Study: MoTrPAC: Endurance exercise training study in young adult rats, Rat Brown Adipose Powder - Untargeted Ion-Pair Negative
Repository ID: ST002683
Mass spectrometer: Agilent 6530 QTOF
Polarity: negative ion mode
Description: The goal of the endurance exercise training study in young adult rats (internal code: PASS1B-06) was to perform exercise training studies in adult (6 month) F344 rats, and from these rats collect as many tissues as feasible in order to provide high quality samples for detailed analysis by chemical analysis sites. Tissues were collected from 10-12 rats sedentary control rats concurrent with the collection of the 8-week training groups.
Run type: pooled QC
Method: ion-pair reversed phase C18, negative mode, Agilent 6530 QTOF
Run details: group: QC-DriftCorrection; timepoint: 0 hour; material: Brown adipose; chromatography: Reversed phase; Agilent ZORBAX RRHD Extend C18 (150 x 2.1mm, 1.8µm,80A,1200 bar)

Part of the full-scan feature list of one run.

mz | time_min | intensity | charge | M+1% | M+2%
296.185 | 7.67 | 6.3e3 | 1 | 25 | -
99.926 | 7.67 | 3.7e3 | - | - | -
117.929 | 7.67 | 2.9e3 | - | - | -
545.013 | 7.67 | 2.9e3 | - | - | -
356.991 | 7.67 | 2.8e3 | - | - | -
511.017 | 7.67 | 2.7e3 | - | - | -
215.185 | 7.67 | 2.7e3 | - | - | -
472.146 | 7.67 | 2.6e3 | - | - | -
536.176 | 7.67 | 2.4e3 | - | - | -
464.987 | 7.67 | 2.2e3 | - | - | -
218.007 | 7.67 | 2.2e3 | - | - | -
478.978 | 7.67 | 2.0e3 | - | - | -
132.924 | 7.69 | 7.5e3 | - | - | -
316.979 | 7.69 | 5.3e3 | - | - | -
580.986 | 7.69 | 4.6e3 | 1 | 24 | -
347.012 | 7.69 | 4.2e3 | - | - | -
516.956 | 7.69 | 3.7e3 | - | - | -
484.978 | 7.69 | 3.0e3 | - | - | -
100.934 | 7.70 | 4.1e3 | - | - | -
176.989 | 7.70 | 3.2e3 | - | - | -
598.957 | 7.70 | 3.2e3 | - | - | -
558.961 | 7.70 | 2.4e3 | - | - | -
467.021 | 7.70 | 2.3e3 | - | - | -
300.010 | 7.70 | 2.0e3 | - | - | -
463.012 | 7.72 | 9.4e3 | 1 | 19 | -
340.996 | 7.72 | 9.1e3 | 1 | 19 | -
325.015 | 7.72 | 8.9e3 | - | - | -
303.034 | 7.72 | 8.3e3 | - | - | -
498.984 | 7.72 | 6.1e3 | - | - | -
440.967 | 7.72 | 5.0e3 | 1 | 29 | 42
400.982 | 7.72 | 4.0e3 | - | - | -
469.029 | 7.72 | 4.0e3 | - | - | -
390.144 | 7.72 | 4.0e3 | - | - | -
306.050 | 7.72 | 3.7e3 | - | - | -
556.970 | 7.72 | 3.5e3 | - | - | -
392.966 | 7.72 | 3.4e3 | - | - | -
223.021 | 7.72 | 3.0e3 | - | - | -
382.987 | 7.72 | 2.8e3 | - | - | -
622.974 | 7.72 | 2.8e3 | - | - | -
538.998 | 7.72 | 2.5e3 | - | - | -
604.972 | 7.72 | 2.4e3 | - | - | -
343.031 | 7.72 | 2.3e3 | - | - | -
188.018 | 7.72 | 2.2e3 | - | - | -
350.978 | 7.72 | 2.2e3 | - | - | -
334.978 | 7.72 | 2.1e3 | - | - | -
299.160 | 7.72 | 2.1e3 | - | - | -
398.982 | 7.74 | 9.2e3 | - | - | -
387.026 | 7.74 | 7.6e3 | 1 | 22 | -
480.986 | 7.74 | 7.0e3 | 1 | 28 | 56
372.171 | 7.74 | 5.6e3 | - | - | -
587.003 | 7.74 | 5.2e3 | 1 | 26 | -
416.982 | 7.74 | 4.3e3 | - | - | -
454.174 | 7.74 | 4.1e3 | 1 | 31 | -
522.967 | 7.74 | 4.1e3 | 1 | 45 | -
378.098 | 7.74 | 2.9e3 | - | - | -
378.188 | 7.74 | 2.6e3 | - | - | -
215.922 | 7.74 | 2.3e3 | - | - | -
392.140 | 7.74 | 2.1e3 | - | - | -
680.960 | 7.74 | 2.1e3 | - | - | -
359.029 | 7.74 | 2.0e3 | - | - | -
305.024 | 7.75 | 8.4e3 | - | - | -
219.978 | 7.75 | 5.6e3 | - | - | -
425.973 | 7.75 | 3.4e3 | - | - | -
546.991 | 7.75 | 3.0e3 | - | - | -
506.002 | 7.75 | 2.3e3 | - | - | -
119.036 | 7.75 | 2.3e3 | - | - | -
418.093 | 7.75 | 2.2e3 | - | - | -
143.992 | 7.77 | 6.9e3 | - | - | -
562.986 | 7.77 | 2.8e3 | - | - | -
438.991 | 7.77 | 2.8e3 | - | - | -
507.977 | 7.77 | 2.7e3 | - | - | -
363.007 | 7.77 | 2.5e3 | - | - | -
520.993 | 7.77 | 2.5e3 | - | - | -
483.964 | 7.77 | 2.4e3 | - | - | -
445.008 | 7.77 | 2.2e3 | - | - | -
390.002 | 7.77 | 2.1e3 | - | - | -
465.987 | 7.77 | 2.0e3 | - | - | -
1062.018 | 7.79 | 8.8e3 | - | - | -
259.023 | 7.79 | 6.8e3 | - | - | -
966.001 | 7.79 | 5.1e3 | - | - | -
343.999 | 7.79 | 4.4e3 | - | - | -
805.984 | 7.79 | 4.0e3 | - | - | -
282.958 | 7.79 | 3.7e3 | - | - | -
429.016 | 7.79 | 2.7e3 | - | - | -
343.969 | 7.79 | 2.2e3 | - | - | -
358.944 | 7.80 | 3.8e3 | - | - | -
200.955 | 7.80 | 3.6e3 | - | - | -
301.980 | 7.80 | 2.8e3 | - | - | -
383.984 | 7.80 | 2.8e3 | - | - | -
168.990 | 7.82 | 5.3e3 | - | - | -
276.942 | 7.82 | 4.6e3 | - | - | -
250.993 | 7.82 | 2.5e3 | - | - | -
348.963 | 7.82 | 2.2e3 | - | - | -
512.969 | 7.82 | 2.1e3 | - | - | -
96.970 | 7.84 | 7.5e3 | - | - | -
360.971 | 7.84 | 5.0e3 | - | - | -
253.968 | 7.84 | 4.9e3 | - | - | -
338.989 | 7.84 | 3.1e3 | - | - | -
445.949 | 7.84 | 2.2e3 | - | - | -
82.954 | 7.87 | 2.4e3 | - | - | -
268.916 | 7.87 | 2.1e3 | - | - | -
583.059 | 7.89 | 4.7e3 | 1 | 22 | -
599.986 | 7.89 | 3.3e3 | - | - | -
1009.047 | 7.90 | 6.1e3 | 1 | 32 | -
449.058 | 7.90 | 5.1e3 | - | - | -
861.025 | 7.90 | 4.9e3 | 1 | 34 | -
511.037 | 7.90 | 4.9e3 | 1 | 30 | -
438.970 | 7.90 | 4.5e3 | 1 | 23 | -
1163.081 | 7.90 | 4.1e3 | 1 | 37 | -
302.004 | 7.90 | 4.0e3 | - | - | -
1031.028 | 7.90 | 3.3e3 | 1 | 33 | -
280.023 | 7.90 | 2.8e3 | - | - | -
553.047 | 7.90 | 2.3e3 | - | - | -
939.980 | 7.90 | 2.0e3 | - | - | -
754.024 | 7.92 | 8.7e3 | 1 | 26 | -
386.024 | 7.92 | 8.0e3 | - | - | -
423.970 | 7.92 | 7.2e3 | - | - | -
429.988 | 7.92 | 6.5e3 | - | - | -
486.966 | 7.92 | 5.9e3 | - | - | -
503.000 | 7.92 | 5.0e3 | 1 | 17 | -
748.007 | 7.92 | 4.6e3 | 1 | 38 | -
78.959 | 7.92 | 4.3e3 | - | - | -
1185.058 | 7.92 | 3.9e3 | - | - | -
481.017 | 7.92 | 3.7e3 | - | - | -
509.016 | 7.92 | 3.4e3 | - | - | -
685.011 | 7.92 | 3.4e3 | 1 | 28 | -
527.960 | 7.92 | 3.2e3 | - | - | -
1100.044 | 7.92 | 3.2e3 | 1 | 30 | -
767.021 | 7.92 | 3.2e3 | 1 | 38 | -
211.001 | 7.92 | 2.5e3 | - | - | -
706.991 | 7.92 | 2.5e3 | 1 | 32 | -
1094.027 | 7.92 | 2.4e3 | - | - | -
483.991 | 7.92 | 2.3e3 | 1 | 45 | -
520.974 | 7.92 | 2.2e3 | - | - | -
511.992 | 7.92 | 2.1e3 | - | - | -
427.014 | 7.94 | 9.2e3 | 1 | 19 | -
505.977 | 7.94 | 3.6e3 | - | - | -
691.028 | 7.94 | 3.1e3 | 1 | 25 | -
832.984 | 7.94 | 2.9e3 | - | - | -
441.943 | 7.94 | 2.8e3 | - | - | -
508.951 | 7.94 | 2.7e3 | - | - | -
524.982 | 7.94 | 2.4e3 | 1 | 36 | -
769.984 | 7.94 | 2.2e3 | - | - | -
789.001 | 7.94 | 2.2e3 | - | - | -
492.984 | 7.95 | 8.3e3 | - | - | -
789.075 | 7.95 | 2.4e3 | - | - | -
571.944 | 7.95 | 2.0e3 | - | - | -
577.962 | 7.97 | 2.9e3 | - | - | -
368.996 | 8.02 | 7.2e3 | - | - | -
687.042 | 8.02 | 4.3e3 | 1 | 30 | -
492.992 | 8.02 | 2.4e3 | - | - | -
673.034 | 8.02 | 2.2e3 | - | - | -
380.983 | 8.02 | 2.2e3 | - | - | -
130.935 | 8.02 | 2.1e3 | - | - | -
1102.032 | 8.04 | 7.8e3 | 1 | 47 | -
1065.041 | 8.04 | 6.8e3 | - | - | -
444.982 | 8.04 | 5.5e3 | - | - | -
434.041 | 8.04 | 4.2e3 | - | - | -
447.949 | 8.04 | 3.8e3 | - | - | -
801.990 | 8.04 | 3.5e3 | - | - | -
517.000 | 8.04 | 3.3e3 | 1 | 22 | -
795.975 | 8.04 | 3.3e3 | - | - | -
234.959 | 8.04 | 3.1e3 | - | - | -
1087.020 | 8.04 | 3.1e3 | - | - | -
453.968 | 8.04 | 2.9e3 | - | - | -
532.008 | 8.04 | 2.8e3 | - | - | -
817.985 | 8.04 | 2.5e3 | - | - | -
754.007 | 8.04 | 2.3e3 | - | - | -
450.993 | 8.04 | 2.1e3 | - | - | -
607.025 | 8.04 | 2.0e3 | - | - | -
782.064 | 8.04 | 2.0e3 | - | - | -
1117.042 | 8.05 | 7.9e3 | - | - | -
817.000 | 8.05 | 7.4e3 | - | - | -
1110.069 | 8.05 | 6.9e3 | - | - | -
832.009 | 8.05 | 5.4e3 | - | - | -
810.983 | 8.05 | 4.7e3 | 1 | 26 | -
214.166 | 8.05 | 4.5e3 | - | - | -
459.988 | 8.05 | 3.6e3 | 1 | 32 | -
1132.050 | 8.05 | 3.3e3 | - | - | -
980.949 | 8.05 | 3.3e3 | 1 | 38 | -
78.954 | 8.05 | 2.9e3 | - | - | -
832.972 | 8.05 | 2.6e3 | - | - | -
1065.578 | 8.05 | 2.5e3 | - | - | -
516.959 | 8.05 | 2.4e3 | - | - | -
370.042 | 8.05 | 2.1e3 | - | - | -
1133.035 | 8.05 | 2.1e3 | 1 | 61 | -
446.934 | 8.07 | 6.6e3 | - | - | -
462.962 | 8.07 | 4.0e3 | - | - | -
461.944 | 8.07 | 3.8e3 | - | - | -
825.993 | 8.07 | 2.1e3 | - | - | -
895.046 | 8.07 | 2.1e3 | 1 | 47 | -
510.944 | 8.07 | 2.0e3 | - | - | -
216.988 | 8.09 | 5.3e3 | - | - | -
525.952 | 8.09 | 2.9e3 | - | - | -
531.969 | 8.09 | 2.6e3 | - | - | -
217.003 | 8.15 | 6.1e3 | 1 | 11 | -
214.181 | 8.15 | 4.4e3 | - | - | -
59.014 | 8.15 | 3.3e3 | - | - | -
299.006 | 8.17 | 4.0e3 | 1 | 17 | -
219.978 | 8.19 | 3.8e3 | - | - | -
